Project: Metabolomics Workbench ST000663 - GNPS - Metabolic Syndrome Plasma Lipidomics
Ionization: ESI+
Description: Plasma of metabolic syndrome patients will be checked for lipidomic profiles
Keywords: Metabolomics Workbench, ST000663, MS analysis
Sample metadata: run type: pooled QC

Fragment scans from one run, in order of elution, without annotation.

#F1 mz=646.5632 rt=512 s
239.144 (4874)
316.274 (1868)
361.276 (1997)
383.323 (4113)
643.515 (1332)
644.599 (10000)
644.616 (5334)

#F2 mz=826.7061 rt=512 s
264.269 (1163)
278.285 (647)
628.634 (1628)
630.642 (458)
646.647 (3535)
664.662 (489)
808.696 (10000)

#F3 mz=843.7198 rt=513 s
184.072 (1804)
195.036 (646)
264.269 (247)
646.637 (476)
670.604 (357)
671.602 (286)
808.695 (1904)
825.696 (753)
826.707 (714)
843.712 (10000)

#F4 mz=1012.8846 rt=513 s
264.268 (806)
586.586 (432)
604.602 (10000)
622.608 (3994)
1012.871 (407)

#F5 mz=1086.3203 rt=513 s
237.081 (565)
341.010 (527)
355.066 (1213)
371.091 (511)
371.107 (550)
429.086 (1038)
445.135 (559)
736.743 (996)
1037.271 (1528)
1086.308 (10000)

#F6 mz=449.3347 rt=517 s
58.891 (2549)
59.063 (10000)

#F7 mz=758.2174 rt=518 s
221.085 (319)
281.050 (1244)
299.063 (249)
341.017 (883)
355.070 (547)
359.029 (143)
415.037 (619)
429.088 (920)
503.105 (1305)
758.218 (10000)

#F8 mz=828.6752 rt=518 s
184.073 (1451)
265.268 (173)
647.635 (106)
648.661 (414)
666.663 (215)
687.635 (140)
768.611 (231)
810.707 (1004)
826.025 (154)
828.679 (10000)

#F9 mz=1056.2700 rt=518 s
281.050 (366)
297.082 (138)
341.018 (483)
355.069 (1841)
371.100 (2192)
429.086 (1217)
445.119 (1549)
503.107 (219)
519.135 (331)
1056.272 (10000)

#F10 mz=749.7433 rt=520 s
88.114 (2496)
184.072 (1030)
430.334 (889)
431.341 (1343)
632.634 (854)
644.626 (1662)
662.633 (791)
689.581 (976)
691.635 (1020)
749.746 (10000)

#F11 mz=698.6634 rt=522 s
221.085 (587)
292.301 (394)
295.103 (537)
310.309 (589)
369.124 (447)
369.352 (732)
634.655 (461)
662.643 (757)
680.651 (6094)
698.660 (10000)

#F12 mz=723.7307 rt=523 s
88.113 (3696)
264.269 (496)
600.595 (287)
618.614 (2402)
636.625 (938)
706.501 (368)
723.729 (10000)

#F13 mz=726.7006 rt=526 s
59.063 (963)
88.113 (1196)
165.092 (1160)
557.519 (638)
619.627 (803)
668.621 (3787)
685.464 (531)
709.608 (3616)
709.650 (818)
726.708 (10000)

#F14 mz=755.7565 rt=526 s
88.114 (2489)
119.026 (1708)
365.131 (1980)
482.384 (691)
650.647 (474)
668.634 (6743)
695.532 (528)
695.570 (792)
697.576 (604)
755.754 (10000)

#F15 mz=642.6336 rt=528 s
341.305 (1144)
594.613 (337)
607.563 (1616)
624.609 (94)
624.640 (75)
642.633 (10000)

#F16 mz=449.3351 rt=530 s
59.063 (10000)
259.063 (470)
449.334 (8477)

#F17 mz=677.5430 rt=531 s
264.261 (264)
278.282 (667)
279.285 (542)
292.292 (277)
309.202 (714)
579.534 (279)
658.660 (788)
659.641 (878)
659.666 (804)
677.549 (10000)

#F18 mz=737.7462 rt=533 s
88.114 (3240)
264.267 (413)
614.620 (215)
632.630 (2188)
638.638 (385)
650.640 (909)
702.571 (193)
720.530 (217)
735.398 (167)
737.747 (10000)

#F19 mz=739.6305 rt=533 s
59.062 (121)
88.114 (1678)
89.115 (296)
433.284 (163)
632.654 (987)
633.637 (1581)
634.632 (2668)
652.650 (401)
739.621 (10000)

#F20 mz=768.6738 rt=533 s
88.113 (2722)
184.070 (6026)
282.286 (1624)
467.370 (10000)
495.393 (3227)
495.416 (4660)
579.532 (5041)
579.558 (1552)
627.527 (4843)
708.583 (2572)

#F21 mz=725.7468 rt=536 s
74.100 (1112)
88.112 (4849)
283.235 (4349)
620.618 (7239)
633.671 (1626)
666.486 (10000)
690.636 (8487)
708.499 (7735)

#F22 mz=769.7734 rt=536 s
88.113 (1364)
125.022 (695)
184.073 (1370)
310.312 (1641)
311.308 (1506)
361.268 (1180)
633.643 (2345)
634.615 (782)
682.654 (1217)
769.772 (10000)

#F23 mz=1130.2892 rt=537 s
281.050 (303)
297.081 (108)
341.017 (369)
355.069 (1401)
371.100 (2104)
429.086 (717)
445.118 (1465)
503.106 (244)
519.135 (319)
1130.288 (10000)

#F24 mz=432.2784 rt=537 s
107.086 (442)
397.310 (851)
415.255 (10000)
432.272 (8428)

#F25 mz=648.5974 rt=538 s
121.101 (2539)
135.123 (2816)
149.131 (2112)
151.162 (1701)
258.270 (2781)
258.283 (5188)
264.265 (4498)
613.556 (10000)
630.619 (7821)
632.640 (1740)

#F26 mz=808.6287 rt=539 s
432.355 (1161)
450.362 (453)
625.506 (632)
748.610 (10000)
749.513 (600)

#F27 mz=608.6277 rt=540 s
268.300 (2903)
286.309 (844)
340.354 (933)
590.619 (3406)
608.633 (10000)

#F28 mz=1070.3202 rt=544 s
281.050 (257)
341.016 (330)
355.070 (1245)
371.100 (1932)
429.088 (895)
445.121 (1277)
503.108 (212)
519.142 (301)
968.810 (311)
1070.325 (10000)

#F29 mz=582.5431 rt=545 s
281.246 (2194)
309.284 (10000)
337.308 (5073)
582.541 (4866)

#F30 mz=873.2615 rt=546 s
59.064 (516)
184.071 (1220)
559.502 (805)
597.469 (499)
786.596 (1146)
873.260 (10000)
